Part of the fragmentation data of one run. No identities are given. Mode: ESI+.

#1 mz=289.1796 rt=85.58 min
msms = [(97.091, 4), (106.077, 39), (107.110, 15), (109.123, 3), (187.162, 3), (191.170, 5), (205.147, 10), (227.266, 11), (228.214, 17), (229.120, 45), (230.164, 12), (231.214, 7), (243.277, 6), (247.179, 5), (253.156, 9), (254.129, 5), (261.268, 8), (271.272, 100)]

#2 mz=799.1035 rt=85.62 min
msms = [(184.032, 31), (429.079, 13), (547.452, 11), (553.553, 11), (605.092, 20), (657.606, 17), (710.643, 11), (711.678, 14), (725.418, 13), (738.786, 24), (739.707, 97), (740.647, 49), (741.723, 16), (755.667, 22), (763.627, 13), (780.781, 68), (781.700, 100), (782.700, 16)]

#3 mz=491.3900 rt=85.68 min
msms = [(123.055, 5), (277.323, 4), (309.244, 5), (391.324, 7), (392.344, 12), (403.361, 15), (417.281, 13), (431.302, 29), (432.271, 5), (433.277, 13), (434.280, 5), (435.290, 16), (445.530, 5), (450.046, 7), (455.288, 10), (473.384, 100), (474.358, 17), (482.818, 11)]

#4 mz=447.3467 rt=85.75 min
msms = [(85.122, 17), (99.106, 15), (141.020, 72), (148.952, 5), (289.050, 100), (307.129, 29)]

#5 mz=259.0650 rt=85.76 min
msms = [(149.159, 6), (156.119, 6), (156.938, 39), (167.149, 6), (175.096, 11), (185.135, 28), (189.171, 14), (191.193, 5), (195.077, 6), (199.049, 41), (201.241, 13), (202.020, 8), (214.168, 7), (215.183, 14), (216.933, 100), (231.050, 19), (241.183, 100), (242.262, 43)]

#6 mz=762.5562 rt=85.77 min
msms = [(100.112, 64), (184.073, 100), (185.077, 4), (495.266, 5), (551.328, 10), (607.392, 8)]

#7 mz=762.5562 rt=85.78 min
msms = [(183.963, 30), (577.635, 3), (607.441, 7), (663.450, 100), (702.587, 3), (744.521, 10), (745.663, 4)]

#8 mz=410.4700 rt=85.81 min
msms = [(100.118, 1), (216.970, 10), (279.131, 1), (281.110, 1), (311.321, 1), (322.339, 1), (323.192, 1), (336.316, 1), (337.196, 1), (350.326, 2), (351.268, 1), (352.276, 1), (369.220, 1), (375.244, 1), (392.301, 11), (393.345, 6), (410.475, 100)]

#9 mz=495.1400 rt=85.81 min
msms = [(259.065, 100), (327.079, 5), (383.141, 21), (439.203, 30)]

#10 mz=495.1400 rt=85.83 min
msms = [(259.026, 100), (435.386, 4), (439.208, 30), (476.511, 4), (477.384, 7)]

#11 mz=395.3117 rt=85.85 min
msms = [(109.143, 7), (123.114, 9), (137.082, 6), (151.050, 11), (165.154, 9), (179.111, 10), (193.210, 8), (223.097, 6), (251.143, 7), (263.184, 7), (307.261, 10), (321.231, 9), (335.229, 29), (349.328, 9), (351.210, 8), (359.389, 18), (377.289, 100), (378.244, 11)]

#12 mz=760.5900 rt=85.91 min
msms = [(183.978, 100), (280.992, 13), (282.016, 8), (283.022, 7), (355.162, 3), (429.176, 6), (430.133, 4), (431.102, 6), (503.069, 7), (504.105, 7), (505.109, 22), (619.489, 5), (700.768, 5), (742.115, 6), (742.790, 17), (743.613, 8)]

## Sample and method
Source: Mus musculus
Acquired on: LTQ Orbitrap Velos
Study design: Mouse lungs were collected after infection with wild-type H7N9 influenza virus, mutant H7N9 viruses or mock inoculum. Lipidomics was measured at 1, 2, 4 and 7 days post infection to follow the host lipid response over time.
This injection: material: lung; method: lipidomics LC-MS/MS positive mode, LTQ Orbitrap Velos; time: 7 days
Title: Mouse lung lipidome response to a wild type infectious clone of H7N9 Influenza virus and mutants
